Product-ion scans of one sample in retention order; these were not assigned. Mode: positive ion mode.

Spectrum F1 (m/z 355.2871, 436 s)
Abundant (> 30 %) | 355.284 137.093 200.122 223.108 182.123 136.990 107.087 98.977 236.246 155.112 197.008 136.115 141.068 243.080 173.129 195.139 163.079 248.036

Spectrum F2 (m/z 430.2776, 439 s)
Abundant (> 30 %) | 430.272 263.132
Less abundant (5–30 %) | 330.181 264.135 400.270 401.268 295.121 369.242 195.122 398.243 311.301 133.087 135.078 262.948 143.079 340.358 382.882 223.078

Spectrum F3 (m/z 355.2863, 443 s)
Abundant (> 30 %) | 355.283 155.108 136.113 109.099 139.086 192.018 271.249 206.112
Less abundant (5–30 %) | 201.012 149.054 182.118 294.059 138.114 150.089 137.098 130.087 153.024 202.171

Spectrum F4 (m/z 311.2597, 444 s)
Abundant (> 30 %) | 161.092 107.089 249.907 165.106 181.088 204.153 241.076 139.075 199.067 221.103 135.034 296.326 146.964 213.065 196.004 131.086 154.067 192.103

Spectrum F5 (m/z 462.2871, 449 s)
Abundant (> 30 %) | 181.122 401.259 400.245 350.163 185.120 202.122 220.135 226.143 230.120 459.350 208.133 266.137 248.131 261.112 157.106 460.264 151.073 121.028

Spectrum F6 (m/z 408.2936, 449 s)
Abundant (> 30 %) | 326.211 241.145 159.071 327.208 221.118
Less abundant (5–30 %) | 266.195 173.100 196.113 123.080 242.148 296.199 158.105 179.074 185.131 372.889 340.888 355.209 240.993

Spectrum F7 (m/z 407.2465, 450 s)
Abundant (> 30 %) | 326.212 159.069 241.146 250.141
Less abundant (5–30 %) | 327.214 151.012 236.165 164.036 248.099 288.198 302.882 226.013 141.094 378.279 206.047 289.172 217.088 306.214

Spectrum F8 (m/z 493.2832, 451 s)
Abundant (> 30 %) | 433.259 491.331 321.131 381.158 490.311 491.386 259.170 345.249 335.012 149.090 206.127 367.192 251.095 284.208 343.203 264.115 369.189 437.218

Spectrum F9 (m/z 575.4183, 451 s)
Abundant (> 30 %) | 575.414
Less abundant (5–30 %) | 307.186 447.275 309.201 275.167 287.087 239.241 572.400 302.203 573.310 293.175 117.090 251.100 391.238 123.044 456.699 105.116 527.275

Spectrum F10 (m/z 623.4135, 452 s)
Abundant (> 30 %) | 623.408
Less abundant (5–30 %) | 531.346 354.211 376.250 605.400 606.392 295.165 532.346 621.422 513.334 593.388 281.189 311.256 404.237 552.874
Low abundance (≤ 5 %) | 253.121 308.184 485.285

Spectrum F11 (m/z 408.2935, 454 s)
Abundant (> 30 %) | 408.288 326.211 241.145 327.214 226.122
Less abundant (5–30 %) | 159.069 236.160 266.192 378.278 237.165 267.194 308.202 207.142 296.198 351.183 406.330 179.074 183.119

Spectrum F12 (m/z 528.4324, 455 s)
Abundant (> 30 %) | 236.150
Less abundant (5–30 %) | 510.414 365.196 473.300 525.356 467.281 387.265 393.145 280.135 233.148 426.258 237.146 351.195 370.260 412.167 388.251 414.275 424.349

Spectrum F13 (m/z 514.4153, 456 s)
Abundant (> 30 %) | 342.262 398.329 230.139
Less abundant (5–30 %) | 286.199 343.269 514.415 359.222 184.076 287.212 341.306 174.074 441.807 348.782 399.325 344.267 375.260 310.147 512.327

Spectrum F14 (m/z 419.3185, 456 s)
Abundant (> 30 %) | 333.174 331.295 417.301 375.198 133.060 276.096 353.146 229.090 396.777 149.144 263.184 109.105 117.049 155.032 171.038 221.112 288.116 355.291

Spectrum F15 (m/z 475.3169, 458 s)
Abundant (> 30 %) | 475.316 415.292 391.254 392.274
Less abundant (5–30 %) | 347.204 175.073 349.243 353.177 236.139 243.120 347.167 273.124 203.124 266.121 412.220 414.174 435.122 466.800

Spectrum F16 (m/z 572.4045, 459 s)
Abundant (> 30 %) | 157.108 186.124 505.335 175.133 389.246 389.276 388.243 394.137 234.152 133.086 341.179 358.189 298.151 339.204 279.173 512.364 178.141 233.177

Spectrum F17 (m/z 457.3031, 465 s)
Abundant (> 30 %) | 184.071 323.191 346.174 293.177 455.293 185.093 448.787 434.193 345.263 413.764 207.028 423.227 383.267 388.165 201.106 244.201 250.175 283.188

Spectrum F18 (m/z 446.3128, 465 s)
Abundant (> 30 %) | 446.308 443.318 236.149 444.285 430.299 438.225
Less abundant (5–30 %) | 389.225 421.198 444.301 352.214 262.152 385.273 362.739 337.175 373.161 331.310 111.121 179.072

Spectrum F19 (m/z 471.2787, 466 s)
Abundant (> 30 %) | 202.121 238.145 220.135 362.159 411.250 302.135
Less abundant (5–30 %) | 147.118 414.260 185.083 174.127 471.274 146.087 175.108 160.951 351.221 167.072 137.061 161.133

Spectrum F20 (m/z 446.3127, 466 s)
Abundant (> 30 %) | 446.309
Less abundant (5–30 %) | 213.112 108.081 137.126 443.296 227.148 241.203 363.243 236.158 431.303 159.113 213.042 218.936 437.309 267.154 307.136 229.259 319.178

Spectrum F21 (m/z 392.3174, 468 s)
Abundant (> 30 %) | 267.163 149.024 285.177 303.183 207.098 95.088 111.869 166.084 210.138 255.024 157.101 270.236 308.128 222.112 197.076 317.186 390.246 200.153

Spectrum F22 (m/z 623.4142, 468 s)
Abundant (> 30 %) | 621.454 621.407 312.166 375.302 339.218 325.178 386.203 496.765 476.834 508.254 607.345 565.371 587.700 139.079 561.358 214.104 361.273 394.208

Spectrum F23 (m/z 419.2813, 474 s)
Abundant (> 30 %) | 419.277 417.292 263.164 139.107 169.088 230.082 400.412 271.167 154.079 171.035 207.062 215.109 359.245 372.231 127.119 123.046 193.020 279.163

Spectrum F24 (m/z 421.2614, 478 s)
Abundant (> 30 %) | 421.261 153.055 419.273 309.128 161.064
Less abundant (5–30 %) | 154.060 167.027 293.137 310.125 171.142 125.063 311.188 401.314 123.130 132.086 359.286 259.166 349.120

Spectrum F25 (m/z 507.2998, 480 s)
Abundant (> 30 %) | 197.078 179.070 447.270 505.335 161.055
Less abundant (5–30 %) | 395.167 480.172 236.123 239.091 253.136 153.090 505.411 448.273 504.336 251.249 231.028 133.066 232.140

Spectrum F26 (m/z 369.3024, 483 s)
Abundant (> 30 %) | 369.297 327.216 46.030 190.054 260.135
Less abundant (5–30 %) | 297.159 189.040 119.082 211.034 210.129 232.086 317.185 168.096 253.099 266.221 299.187 317.140 357.252

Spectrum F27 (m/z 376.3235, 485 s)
Abundant (> 30 %) | 376.321 184.106 223.099 109.100 210.127 201.046 257.139 144.110 219.101 290.215 235.115 261.144 280.142 219.177 337.190 158.098 264.173 315.225

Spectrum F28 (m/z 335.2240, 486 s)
Abundant (> 30 %) | 224.126 168.028 123.079 221.150
Less abundant (5–30 %) | 121.104 93.073 115.057 229.072 243.027 167.045 154.082 169.104 109.104 148.108 161.100 254.754 162.099 204.148

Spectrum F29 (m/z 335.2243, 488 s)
Abundant (> 30 %) | 224.127 168.030 182.997 122.087 124.041 253.057 333.236
Less abundant (5–30 %) | 291.161 293.100 139.011 276.148 203.044 279.083 105.001 201.004 275.087 111.907 210.993

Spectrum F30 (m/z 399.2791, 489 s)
Abundant (> 30 %) | 153.056
Less abundant (5–30 %) | 125.061 154.057 239.062 171.068 109.100 235.106 397.296 142.136 169.086 223.093 163.117 135.046 126.065 141.020 275.091 125.150 365.405

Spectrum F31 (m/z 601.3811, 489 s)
Abundant (> 30 %) | 323.185 267.124 335.219 109.099 521.397
Less abundant (5–30 %) | 543.366 415.183 324.188 225.128 527.307 279.086 297.101 471.237 268.124 319.192 157.101 189.086 221.154

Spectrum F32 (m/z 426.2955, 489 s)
Abundant (> 30 %) | 290.177 107.092 239.118 155.072 223.130 125.065 179.077 151.075 295.159 275.117 320.199 95.086 119.084 221.085 352.210 424.358 215.007 243.210

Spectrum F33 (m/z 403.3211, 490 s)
Abundant (> 30 %) | 403.318 153.056
Less abundant (5–30 %) | 123.046 401.300 195.133 199.064 149.098 157.018 335.222 171.137 99.087 203.100 387.178 109.068 147.001 259.179 386.297 119.093

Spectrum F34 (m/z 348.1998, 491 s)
Abundant (> 30 %) | 348.197 219.175 179.143 293.210 211.152 109.072 239.102 263.226 105.077 123.116 280.155 220.168 289.140 167.122 336.152 135.108 193.170 233.245

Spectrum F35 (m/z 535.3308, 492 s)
Abundant (> 30 %) | 184.069 104.110 423.204 120.090 424.203 366.222 292.126 517.702 329.132 365.185 185.079 324.179 396.087 533.383 276.248 514.374 367.133 532.298

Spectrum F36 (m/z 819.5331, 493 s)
Abundant (> 30 %) | 421.255 422.258
Less abundant (5–30 %) | 423.265 418.292 504.323 421.334 507.293 227.127 694.394 553.259 819.531 135.115 336.207
Low abundance (≤ 5 %) | 386.187 181.099 362.023 541.347 278.190

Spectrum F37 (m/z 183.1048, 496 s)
Abundant (> 30 %) | 169.076 116.968 106.054 118.945 156.959

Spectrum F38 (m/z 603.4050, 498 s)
Abundant (> 30 %) | 570.484 521.407 452.424 409.274 601.443 335.221 544.380 543.379 291.234 601.470 291.156 353.217 571.489 410.282 249.112 539.469 152.948 390.180

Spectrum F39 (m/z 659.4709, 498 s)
Abundant (> 30 %) | 233.178 656.506 215.143 657.518 124.090 175.132 656.433 491.315 566.699 335.221 277.179 379.183 629.418 366.707 291.231 449.766 235.170 382.232

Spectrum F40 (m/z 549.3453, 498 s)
Abundant (> 30 %) | 549.341 258.147 438.250 276.156 437.216 460.359 392.234 235.135 547.340 277.161 378.226 434.297
Less abundant (5–30 %) | 547.395 224.108 377.190 179.074 175.144 489.279

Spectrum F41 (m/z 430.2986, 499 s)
Abundant (> 30 %) | 427.338 244.092 318.170 348.774 320.174 223.131 283.161 294.232 301.231 319.174 169.048 247.042 260.954 280.055 167.032 165.029 208.134 428.342

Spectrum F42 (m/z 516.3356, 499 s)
Abundant (> 30 %) | 516.333 266.139 248.128 344.178
Less abundant (5–30 %) | 456.305 457.323 249.134 213.075 404.206 133.085 230.121 319.188 405.231 261.102 176.058 122.100 267.103 310.213

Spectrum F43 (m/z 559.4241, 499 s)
Abundant (> 30 %) | 557.466 557.376 556.456 236.147 237.152 556.041 453.445 475.326 500.560 292.232 381.251 500.324 477.250 553.940 163.107 207.134 336.229 466.941

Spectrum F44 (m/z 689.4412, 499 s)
Abundant (> 30 %) | 689.441 629.418 123.079 197.109 305.206 502.276
Less abundant (5–30 %) | 223.112 319.270 534.335 626.410 628.469 171.079 279.120 347.307 403.273 607.425 358.317 291.100

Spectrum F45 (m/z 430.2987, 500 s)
Abundant (> 30 %) | 430.293 318.169 319.171 428.334
Less abundant (5–30 %) | 427.341 139.136 311.283 349.124 119.894 428.360 180.168 291.159 105.077 428.243 177.090 175.035 203.143 327.127

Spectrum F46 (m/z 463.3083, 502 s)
Abundant (> 30 %) | 463.303 351.180
Less abundant (5–30 %) | 461.358 444.356 460.320 303.152 392.152 262.061 220.130 443.356 220.024 250.178 461.273 239.155 293.175 375.298 454.459 193.096

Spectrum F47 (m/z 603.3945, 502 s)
Abundant (> 30 %) | 542.342 274.141 246.149 292.153 543.344 430.220 521.393 409.266 482.321 279.120 538.463 267.157 321.165 571.472 256.129 543.357 544.381 293.157

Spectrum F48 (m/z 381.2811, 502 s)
Abundant (> 30 %) | 313.200 207.097 295.197 167.042 302.082 227.130 109.100 227.166 262.135 223.146 236.144 319.185 153.063 130.155 158.185 233.081 316.187 108.056

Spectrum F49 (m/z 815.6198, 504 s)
Abundant (> 30 %) | 430.292
Less abundant (5–30 %) | 431.294 435.280 433.373 250.178 431.340 516.325 266.180 436.298 535.325 188.105 206.147 329.660 279.160 335.033 479.239 215.144 434.184

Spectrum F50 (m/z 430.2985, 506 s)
Abundant (> 30 %) | 318.166 428.343 319.170
Less abundant (5–30 %) | 427.345 244.018 262.126 180.034 313.205 365.226 289.053 375.322 184.052 238.189 277.172 177.167 288.089 275.342 179.128

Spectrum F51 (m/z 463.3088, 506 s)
Abundant (> 30 %) | 351.178 352.183 461.275 461.321
Less abundant (5–30 %) | 461.360 401.269 331.212 133.100 239.055 333.189 373.344 375.291 122.997 444.356 335.682 120.051 105.067 310.059

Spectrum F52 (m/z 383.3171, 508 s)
Abundant (> 30 %) | 383.315 295.194 313.203
Less abundant (5–30 %) | 296.201 331.217 159.088 269.155 204.137 283.192 99.055 97.071 97.104 175.165 275.138 299.225 301.180 181.035 213.111

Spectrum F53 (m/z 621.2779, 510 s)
Abundant (> 30 %) | 621.269 618.508
Less abundant (5–30 %) | 562.249 618.340 561.250 586.489 619.515 438.353 587.483 619.383 594.270 593.276 558.381 594.300 563.272 207.102 421.255 619.437

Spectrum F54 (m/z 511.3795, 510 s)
Abundant (> 30 %) | 248.128 266.139 179.103 220.134
Less abundant (5–30 %) | 230.118 221.112 493.470 323.151 401.102 509.295 117.092 166.069 184.108 233.078 267.089 282.134 109.105 268.124

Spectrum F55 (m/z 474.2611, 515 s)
Abundant (> 30 %) | 335.145 317.177 349.156 145.051 289.146 307.222 336.191 335.190 471.352 471.313 321.049 307.159
Less abundant (5–30 %) | 318.183 335.258 211.057 221.167 471.400 191.037

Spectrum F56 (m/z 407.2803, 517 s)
Abundant (> 30 %) | 321.205 295.171 183.027 405.326 295.149 349.198 281.102 97.031 320.690 204.104 204.145 405.225 249.121 343.173 111.089 123.083 405.293 265.066

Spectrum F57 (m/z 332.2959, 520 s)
Abundant (> 30 %) | 229.118 247.225 277.215 149.098 309.222 241.191 195.103 183.113 325.194 123.117 289.209 307.084 124.112 271.144 147.066 215.153 234.237 148.120

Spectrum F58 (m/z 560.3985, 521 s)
Abundant (> 30 %) | 560.391 558.373
Less abundant (5–30 %) | 446.256 558.417 448.267 375.322 557.419 423.346 558.430 501.397 472.087 499.475 149.098 352.229 167.107 246.887 390.235 227.104

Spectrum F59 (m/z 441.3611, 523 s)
Abundant (> 30 %) | 441.356
Less abundant (5–30 %) | 439.358 171.030 179.151 121.102 175.083 187.145 163.155 297.214 383.232 125.023 158.115 197.062 391.269 395.243 99.081 180.133 258.282

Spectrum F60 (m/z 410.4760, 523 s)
Abundant (> 30 %) | 410.471
Less abundant (5–30 %) | 107.086 111.012 332.327 177.093 181.085 187.224 149.156 127.079 109.057 149.124 193.133 218.032 323.219 294.857 184.114 221.156 363.311

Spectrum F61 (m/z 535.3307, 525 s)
Abundant (> 30 %) | 535.326 213.075 211.061 477.321 204.141
Less abundant (5–30 %) | 533.399 425.210 532.367 479.258 533.359 276.121 326.214 532.418 421.259 475.304 478.317 363.179 248.126

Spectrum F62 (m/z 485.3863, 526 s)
Abundant (> 30 %) | 485.382
Less abundant (5–30 %) | 223.129 483.362 331.221 256.255 170.996 317.160 163.076 468.409 137.136 219.198 310.185 101.062 121.106 213.103 231.134 294.134 444.769

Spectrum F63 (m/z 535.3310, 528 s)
Abundant (> 30 %) | 495.267 211.063 363.170 475.296 418.221
Less abundant (5–30 %) | 533.372 165.052 476.305 490.305 294.134 532.361 336.218 496.261 533.408 177.119 193.047 423.204 533.303

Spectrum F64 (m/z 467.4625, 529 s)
Abundant (> 30 %) | 449.447 450.437 208.170 467.458 138.128
Less abundant (5–30 %) | 280.301 406.446 95.090 287.161 225.078 163.142 161.059 179.070 432.414 207.066 452.446 163.081 180.177

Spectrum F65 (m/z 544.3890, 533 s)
Abundant (> 30 %) | 225.075 207.064 281.139 185.081 179.071 482.380 370.254
Less abundant (5–30 %) | 161.059 489.317 258.135 437.217 156.068 434.249 183.065 140.081 432.240 243.086 263.132

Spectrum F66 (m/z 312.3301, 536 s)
Abundant (> 30 %) | 312.327
Less abundant (5–30 %) | 114.129 109.105 90.999 135.039 107.086 198.131 187.072 173.140 285.232 123.105 133.099 294.171 131.068 141.065 236.231 109.062 154.965

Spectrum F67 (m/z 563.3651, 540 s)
Abundant (> 30 %) | 197.080 561.399 239.091 391.205
Less abundant (5–30 %) | 179.072 226.954 503.334 220.934 198.081 451.231 560.389 151.080 393.225 179.109 504.336 321.261 389.338 560.329

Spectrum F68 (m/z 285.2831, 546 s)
Abundant (> 30 %) | 153.052 109.105 165.024 190.158 95.084 149.129 133.066 149.100 110.974 124.978 208.106 137.129 212.148
Less abundant (5–30 %) | 154.057 283.228 155.069 169.052 151.119

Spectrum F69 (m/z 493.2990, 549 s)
Abundant (> 30 %) | 189.097 491.251 490.386 493.292 180.103 491.258 491.358 313.221 333.359 139.084 149.095 254.201 107.090 219.045 182.156 194.089 163.038 409.304

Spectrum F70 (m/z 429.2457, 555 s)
Abundant (> 30 %) | 222.993 335.118 317.109 204.980 240.999 391.281 318.116 223.995 355.130 311.287 336.140 107.082 195.014 324.326 160.996 174.975 139.110 153.054

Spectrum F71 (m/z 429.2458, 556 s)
Abundant (> 30 %) | 109.103 391.276 204.987 110.105
Less abundant (5–30 %) | 222.990 353.126 198.958 177.066 427.307 317.101 241.008 343.247 94.080 95.083 178.997 236.133 149.134 335.117

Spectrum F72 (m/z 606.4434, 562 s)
Abundant (> 30 %) | 276.161 336.182 322.166 606.437 434.293 604.476 217.120 364.173 258.149 603.476 259.152
Less abundant (5–30 %) | 235.134 435.294 391.262 337.180 604.422 448.299 603.405

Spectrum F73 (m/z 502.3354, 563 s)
Abundant (> 30 %) | 377.181 486.399 499.431 405.338 347.323 365.203 484.396 151.090 441.348 349.206 443.320 121.102 294.841 122.037 193.084 264.114 277.132 172.977

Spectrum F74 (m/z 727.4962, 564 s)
Abundant (> 30 %) | 727.488 361.213 391.281 685.430 379.223 343.203 263.124 724.504 725.492 686.431 315.204
Less abundant (5–30 %) | 659.449 556.351 344.207 229.805 658.440 477.321 667.467

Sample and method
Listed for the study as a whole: Acropora, Porites
Mass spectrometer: maXis
Preparation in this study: Tissue discs extracted in 70% methanol/30% water; Bruker maXis qTOF, water-acetonitrile gradient with 0.1% formic acid, 0.5 ml/min, positive mode data-dependent MS/MS.
Extract: 70% methanol
Transect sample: E
Method: maXis qTOF positive mode
Material: coral or algae tissue disc
Setting: Starbuck island
Dataset: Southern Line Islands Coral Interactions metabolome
